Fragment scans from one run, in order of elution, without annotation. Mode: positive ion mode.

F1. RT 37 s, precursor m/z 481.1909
147.111;8.75 | 228.977;10.31 | 266.042;11.25 | 279.135;10.00 | 336.099;9.38 | 381.096;8.44 | 388.173;9.38 | 392.856;8.75 | 412.078;10.00 | 420.090;10.63 | 445.173;11.56 | 463.177;14.06 | 474.834;9.69 | 481.186;100.00

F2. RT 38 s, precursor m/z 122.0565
93.063;7.63 | 120.080;5.36 | 122.056;100.00

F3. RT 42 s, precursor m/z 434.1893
135.081;8.50 | 139.121;8.21 | 183.104;12.32 | 204.102;9.97 | 235.059;13.49 | 289.957;10.27 | 330.106;10.85 | 380.064;9.39 | 380.121;10.27 | 402.496;8.80 | 416.183;22.88 | 424.042;10.56 | 431.669;9.09 | 434.184;100.00

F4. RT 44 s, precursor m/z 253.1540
84.042;5.99 | 89.105;6.25 | 114.093;6.77 | 123.046;23.44 | 137.058;12.76 | 140.087;5.99 | 158.102;7.29 | 165.055;9.38 | 212.113;7.03 | 222.077;11.20 | 236.128;12.76 | 244.116;7.29 | 244.148;11.20 | 253.151;100.00

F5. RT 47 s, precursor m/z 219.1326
86.095;56.30 | 87.099;7.24 | 110.071;10.46 | 115.048;8.04 | 132.101;83.11 | 156.926;8.04 | 173.129;62.21 | 183.107;6.17 | 186.117;8.58 | 201.065;8.85 | 202.130;15.55 | 213.011;5.90 | 215.005;7.51 | 219.131;100.00

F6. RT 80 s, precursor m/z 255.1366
84.080;14.70 | 130.067;9.19 | 148.110;80.42 | 149.113;13.46 | 158.092;10.82 | 175.122;100.00 | 176.127;19.80 | 191.123;7.35 | 192.127;6.73 | 219.107;14.28 | 233.040;6.73 | 237.032;6.94 | 237.118;25.71 | 238.121;7.76

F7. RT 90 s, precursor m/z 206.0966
84.958;6.67 | 118.064;15.48 | 121.097;5.95 | 130.068;4.52 | 132.080;8.69 | 142.054;5.59 | 144.079;6.90 | 146.058;35.35 | 147.059;5.59 | 159.090;18.93 | 170.059;7.26 | 181.017;4.76 | 188.070;100.00 | 189.075;14.88

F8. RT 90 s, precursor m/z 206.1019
95.084;3.77 | 118.064;14.17 | 119.061;4.03 | 132.073;3.51 | 143.076;6.24 | 144.076;17.42 | 145.084;3.12 | 146.059;50.20 | 159.089;8.84 | 161.013;3.51 | 170.054;7.03 | 186.971;3.64 | 188.069;100.00 | 189.065;3.51

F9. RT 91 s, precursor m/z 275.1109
129.101;13.54 | 204.144;8.62 | 216.951;7.39 | 219.037;10.77 | 224.076;8.92 | 229.040;6.77 | 234.131;7.39 | 238.117;7.69 | 252.932;7.69 | 255.241;7.69 | 258.068;6.15 | 259.111;9.84 | 259.134;11.08 | 275.113;100.00

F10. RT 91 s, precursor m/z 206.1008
84.956;3.55 | 115.057;4.85 | 118.064;10.53 | 130.064;11.83 | 143.073;10.53 | 144.087;7.10 | 146.060;40.36 | 147.078;3.67 | 159.092;7.22 | 178.041;4.14 | 183.157;3.91 | 188.069;100.00 | 189.079;7.57 | 196.130;3.55

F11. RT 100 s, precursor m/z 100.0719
96.527;17.35 | 97.505;5.05 | 100.074;100.00

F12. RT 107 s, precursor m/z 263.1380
85.036;4.14 | 86.094;6.53 | 115.051;3.82 | 143.082;4.14 | 153.065;3.34 | 175.078;5.26 | 179.176;3.50 | 184.096;5.57 | 206.054;3.34 | 229.955;4.94 | 245.088;5.10 | 250.087;5.57 | 255.127;6.05 | 261.130;100.00

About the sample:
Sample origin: Homo sapiens
MS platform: maXis
Study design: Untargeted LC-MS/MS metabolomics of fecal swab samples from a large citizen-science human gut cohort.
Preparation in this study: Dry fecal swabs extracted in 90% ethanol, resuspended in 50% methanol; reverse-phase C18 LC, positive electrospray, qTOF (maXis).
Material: feces
Clinical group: unhealthy (not otherwise specified)
Extract: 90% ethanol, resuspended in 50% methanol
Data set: AmericanGut3K dataset
